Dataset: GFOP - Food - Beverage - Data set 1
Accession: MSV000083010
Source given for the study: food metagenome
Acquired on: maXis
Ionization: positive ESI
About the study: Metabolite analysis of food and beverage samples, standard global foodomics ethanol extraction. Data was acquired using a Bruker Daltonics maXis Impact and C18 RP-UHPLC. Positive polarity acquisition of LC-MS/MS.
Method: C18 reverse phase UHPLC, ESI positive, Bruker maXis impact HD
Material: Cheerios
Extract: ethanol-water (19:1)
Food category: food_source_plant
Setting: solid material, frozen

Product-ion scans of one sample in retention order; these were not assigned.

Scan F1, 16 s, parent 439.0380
VS, >70%: 365.106
M, 10-30%: 381.080 / 366.109 / 203.051 / 185.042 / 96.922
W, <10%: 277.089 / 163.062 / 98.919

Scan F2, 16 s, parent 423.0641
VS, >70%: 365.105
S, 30-70%: 203.053
M, 10-30%: 366.108 / 185.042
W, <10%: 367.108 / 261.025 / 205.055 / 204.055 / 201.002 / 80.950

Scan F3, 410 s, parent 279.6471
VS, >70%: 184.073
S, 30-70%: 198.968 / 104.108
M, 10-30%: 228.979 / 216.976 / 210.968 / 190.961 / 180.957 / 172.953 / 154.943 / 149.012 / 139.030 / 136.931 / 131.004 / 125.002 / 112.991 / 86.098
W, <10%: 217.988 / 185.075 / 167.028 / 163.016 / 162.946 / 95.087

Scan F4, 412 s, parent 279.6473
VS, >70%: 184.074 / 104.108
S, 30-70%: 112.990
M, 10-30%: 228.979 / 216.980 / 210.970 / 198.970 / 190.960 / 172.952 / 154.943 / 149.012 / 139.033 / 136.931 / 133.064 / 131.003 / 124.997 / 118.920 / 86.096

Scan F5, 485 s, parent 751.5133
VS, >70%: 751.521
W, <10%: 497.384 / 291.227 / 165.092

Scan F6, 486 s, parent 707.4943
VS, >70%: 707.491
W, <10%: 291.232 / 247.203 / 184.076 / 133.086

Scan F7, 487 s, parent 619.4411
VS, >70%: 619.440
S, 30-70%: 540.006
M, 10-30%: 558.016 / 477.989 / 475.994 / 393.972
W, <10%: 559.017 / 541.016 / 478.987 / 457.980 / 455.989 / 415.974 / 413.977 / 411.983 / 395.966 / 391.974 / 373.964 / 353.957 / 351.963 / 349.966 / 331.954 / 329.959 / 311.947 / 291.936 / 290.928 / 289.944 / 287.947 / 204.975

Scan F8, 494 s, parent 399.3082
VS, >70%: 399.306
M, 10-30%: 357.228 / 339.216 / 331.222 / 175.017
W, <10%: 231.084

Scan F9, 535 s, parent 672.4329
VS, >70%: 672.436
W, <10%: 166.090 / 144.076

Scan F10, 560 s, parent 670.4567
VS, >70%: 670.454
W, <10%: 668.406 / 667.395 / 622.040 / 311.290

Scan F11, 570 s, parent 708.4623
VS, >70%: 708.463
W, <10%: 184.072

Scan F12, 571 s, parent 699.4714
VS, >70%: 699.479
W, <10%: 339.290 / 184.072 / 117.089

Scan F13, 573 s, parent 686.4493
VS, >70%: 686.450
W, <10%: 679.456 / 621.418 / 505.329 / 447.293 / 389.254 / 175.136 / 117.090

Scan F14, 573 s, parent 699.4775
VS, >70%: 699.476
W, <10%: 505.343 / 339.287 / 311.298 / 184.076 / 117.094

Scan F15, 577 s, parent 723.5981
VS, >70%: 723.601
W, <10%: 438.802 / 184.073

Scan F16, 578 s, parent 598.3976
VS, >70%: 598.399
W, <10%: 596.386

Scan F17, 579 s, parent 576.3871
VS, >70%: 576.385
W, <10%: 478.329

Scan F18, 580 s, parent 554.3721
VS, >70%: 554.373
M, 10-30%: 551.639
W, <10%: 552.630 / 551.589 / 550.623

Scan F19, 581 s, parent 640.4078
VS, >70%: 640.409
W, <10%: 617.906 / 617.414

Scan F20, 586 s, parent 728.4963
VS, >70%: 728.498
S, 30-70%: 184.074
W, <10%: 590.560 / 589.559 / 563.389 / 389.248 / 339.290 / 337.272 / 185.077

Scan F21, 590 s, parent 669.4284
VS, >70%: 669.427
M, 10-30%: 667.403
W, <10%: 667.311 / 646.934 / 646.432 / 622.036 / 87.045

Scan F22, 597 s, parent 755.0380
VS, >70%: 184.073
W, <10%: 621.420 / 616.566 / 613.556 / 392.297 / 391.318 / 389.253 / 364.282 / 363.291 / 361.272 / 186.122 / 175.131 / 125.000 / 86.097

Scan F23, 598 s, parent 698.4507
VS, >70%: 698.449
W, <10%: 676.463 / 675.946 / 675.445 / 364.262 / 339.286 / 184.074 / 87.044

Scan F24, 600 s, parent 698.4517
VS, >70%: 698.451
W, <10%: 675.953 / 675.445 / 417.244 / 339.288

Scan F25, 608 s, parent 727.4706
VS, >70%: 727.471
M, 10-30%: 184.074
W, <10%: 705.461 / 704.968 / 704.463 / 591.373 / 589.548 / 533.333 / 475.295 / 339.287 / 337.265 / 285.243 / 87.044

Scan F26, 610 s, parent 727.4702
VS, >70%: 727.470
M, 10-30%: 184.074
W, <10%: 705.467 / 704.974 / 704.469 / 589.558 / 391.280 / 339.292 / 200.124

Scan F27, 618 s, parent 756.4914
VS, >70%: 184.073
S, 30-70%: 756.492
W, <10%: 754.500 / 733.998 / 733.488 / 591.370 / 363.287 / 185.077 / 124.998 / 87.045

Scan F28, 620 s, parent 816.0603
VS, >70%: 816.061
S, 30-70%: 184.073
M, 10-30%: 814.550
W, <10%: 813.621 / 812.794 / 812.615 / 796.546 / 630.551 / 629.555 / 622.419 / 621.416 / 563.380 / 505.342 / 447.291 / 389.251 / 338.116 / 337.103 / 233.175 / 185.073 / 175.135 / 117.093

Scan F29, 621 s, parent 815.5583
VS, >70%: 815.561
M, 10-30%: 184.073
W, <10%: 813.623 / 812.806 / 812.623 / 812.512 / 795.548 / 737.502 / 680.467 / 679.448 / 631.559 / 629.549 / 621.419 / 563.379 / 505.334 / 447.285 / 389.248 / 337.103 / 313.200 / 215.145 / 186.124 / 185.074 / 175.135 / 157.123 / 157.101 / 117.091 / 99.086 / 86.098

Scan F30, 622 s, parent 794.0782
VS, >70%: 184.073
M, 10-30%: 185.077 / 117.091 / 108.088
W, <10%: 204.160 / 186.077 / 175.133 / 166.132 / 137.107 / 115.073 / 99.080 / 87.045

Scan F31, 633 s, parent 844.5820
VS, >70%: 844.581
W, <10%: 842.590 / 842.231 / 841.593 / 802.310 / 737.499 / 679.450 / 621.415 / 563.379 / 506.345 / 505.338 / 447.288 / 233.177 / 186.127 / 184.074 / 176.137 / 175.132 / 157.106

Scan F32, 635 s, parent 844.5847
VS, >70%: 844.581
W, <10%: 842.577 / 841.580 / 795.552 / 737.528 / 679.452 / 622.424 / 621.419 / 505.334 / 447.297 / 233.175 / 215.142 / 206.135 / 186.126 / 175.135 / 159.137 / 157.098

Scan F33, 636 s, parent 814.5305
VS, >70%: 814.534
M, 10-30%: 184.074
W, <10%: 812.603 / 792.037 / 791.529 / 765.504 / 649.418 / 591.370 / 534.332 / 533.331 / 475.295 / 417.242 / 157.124 / 87.042

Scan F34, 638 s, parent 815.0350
VS, >70%: 815.035
W, <10%: 813.527 / 813.464 / 812.798 / 812.621 / 812.548 / 792.549 / 792.034 / 791.534 / 707.451 / 650.414 / 649.412 / 591.370 / 533.330 / 475.289 / 418.256 / 417.247 / 359.212 / 229.141 / 200.119 / 184.075 / 117.093

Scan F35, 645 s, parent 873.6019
VS, >70%: 873.601
W, <10%: 737.495 / 679.456 / 564.379 / 563.382 / 505.343 / 447.292 / 233.176 / 215.146 / 175.130

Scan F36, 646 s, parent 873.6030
VS, >70%: 873.600
W, <10%: 871.590 / 871.324 / 870.923 / 853.575 / 843.551 / 796.561 / 795.553 / 737.497 / 679.456 / 621.417 / 563.373 / 505.336 / 503.321 / 448.289 / 447.299 / 389.257 / 291.212 / 273.187 / 175.131 / 117.091

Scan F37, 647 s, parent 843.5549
VS, >70%: 843.555
W, <10%: 841.911 / 841.580 / 841.083 / 823.534 / 821.539 / 821.048 / 765.493 / 708.463 / 707.451 / 650.419 / 649.420 / 591.370 / 533.331 / 475.286 / 417.248 / 319.219 / 200.124 / 157.122 / 145.087 / 117.090 / 87.047

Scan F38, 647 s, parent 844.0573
VS, >70%: 844.056
W, <10%: 842.245 / 841.906 / 841.583 / 820.553 / 766.502 / 765.492 / 708.455 / 707.454 / 649.413 / 591.375 / 534.344 / 533.328 / 475.289 / 417.255 / 399.240 / 359.206 / 258.162 / 200.124 / 87.045

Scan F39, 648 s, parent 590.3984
VS, >70%: 590.402
M, 10-30%: 587.546 / 310.310

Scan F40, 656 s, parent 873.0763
VS, >70%: 873.077
W, <10%: 871.076 / 849.584 / 765.502 / 708.473 / 707.452 / 705.448 / 650.417 / 592.383 / 591.363 / 533.336 / 475.286 / 417.247 / 359.209 / 229.144 / 203.127 / 200.121 / 175.132 / 87.046

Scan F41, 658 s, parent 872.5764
VS, >70%: 872.576
W, <10%: 870.583 / 870.095 / 849.573 / 823.540 / 765.494 / 707.462 / 649.423 / 591.369 / 533.326 / 475.290 / 417.242 / 359.205 / 99.080 / 87.045

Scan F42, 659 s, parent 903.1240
VS, >70%: 903.125
W, <10%: 901.607 / 900.658 / 900.146 / 853.596 / 737.503 / 679.461 / 621.411 / 563.380 / 447.289 / 389.249 / 215.144 / 175.132 / 157.120

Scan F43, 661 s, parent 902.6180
VS, >70%: 902.621
W, <10%: 795.545 / 738.508 / 737.510 / 621.429 / 563.379 / 447.292 / 233.174 / 186.124 / 175.132 / 157.103 / 117.090

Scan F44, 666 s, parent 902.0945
VS, >70%: 902.099
W, <10%: 900.116 / 899.616 / 899.119 / 881.581 / 879.086 / 878.593 / 823.542 / 766.511 / 765.493 / 707.452 / 650.417 / 649.415 / 591.371 / 533.324 / 475.287 / 417.249 / 359.181 / 200.121 / 186.127 / 117.092

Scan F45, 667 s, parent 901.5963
VS, >70%: 901.598
W, <10%: 899.619 / 899.130 / 879.093 / 823.544 / 766.499 / 765.507 / 708.450 / 707.454 / 650.413 / 649.411 / 592.373 / 591.372 / 533.333 / 475.282 / 417.247 / 345.222 / 258.162 / 203.124 / 200.122 / 157.120 / 99.082 / 87.043

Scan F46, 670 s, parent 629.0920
VS, >70%: 629.096
W, <10%: 626.402

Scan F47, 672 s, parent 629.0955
VS, >70%: 629.094
W, <10%: 505.336 / 389.251

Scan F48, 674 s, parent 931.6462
VS, >70%: 931.640
W, <10%: 911.661 / 738.505 / 737.512 / 680.471 / 621.414 / 602.530 / 601.512 / 600.497 / 599.507 / 533.334 / 447.296 / 338.178 / 337.172 / 186.122 / 175.134 / 157.120 / 117.092 / 87.043

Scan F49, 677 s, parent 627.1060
VS, >70%: 624.031
M, 10-30%: 625.377 / 625.309 / 625.046 / 624.383 / 623.368 / 623.039 / 612.741 / 542.004 / 505.339 / 447.294 / 175.134

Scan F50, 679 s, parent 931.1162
VS, >70%: 931.120
W, <10%: 928.642 / 928.139 / 908.129 / 881.584 / 823.547 / 765.495 / 707.451 / 650.421 / 649.414 / 602.516 / 601.519 / 599.505 / 592.372 / 591.378 / 563.370 / 533.329 / 476.288 / 475.290 / 417.244 / 339.164 / 337.165 / 200.122 / 115.077 / 87.043

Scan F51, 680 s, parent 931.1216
VS, >70%: 931.119
W, <10%: 928.640 / 928.139 / 907.596 / 881.578 / 823.548 / 765.512 / 707.460 / 602.536 / 601.520 / 600.505 / 599.504 / 591.370 / 533.326 / 475.286 / 417.246 / 339.164 / 338.169 / 337.163 / 186.122 / 175.133
